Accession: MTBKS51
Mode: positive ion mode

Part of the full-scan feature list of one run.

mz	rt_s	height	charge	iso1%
186.955	10	4.6e1	1	13
117.935	15	3.8e1	-	-
143.957	21	4.0e1	-	-
135.945	22	3.5e1	-	-
186.955	24	3.9e1	-	-
143.960	29	4.2e1	-	-
158.002	34	7.1e1	-	-
128.951	36	5.2e1	-	-
112.111	40	6.2e1	-	-
415.865	43	9.3e1	-	-
284.923	43	8.2e1	-	-
105.004	43	6.2e1	-	-
614.827	43	6.1e1	-	-
298.936	43	4.8e1	-	-
115.988	43	3.7e1	-	-
255.933	43	3.5e1	-	-
526.883	43	1.3e2	-	-
412.910	43	1.3e2	-	-
528.860	43	1.2e2	-	-
110.313	43	1.1e2	-	-
110.265	43	1.1e2	-	-
313.915	43	1.1e2	-	-
544.850	43	9.7e1	-	-
512.862	43	9.4e1	-	-
269.944	43	9.4e1	-	-
344.865	43	8.5e1	-	-
100.025	43	8.3e1	-	-
386.912	43	8.2e1	-	-
574.816	43	8.0e1	-	-
514.863	43	7.9e1	-	-
626.839	43	7.7e1	-	-
898.756	43	7.6e1	-	-
330.898	43	7.4e1	-	-
265.926	43	7.2e1	-	-
899.760	43	7.1e1	-	-
680.800	43	6.9e1	-	-
238.880	43	6.5e1	-	-
901.755	43	6.4e1	-	-
784.779	43	6.4e1	-	-
800.757	43	6.2e1	-	-
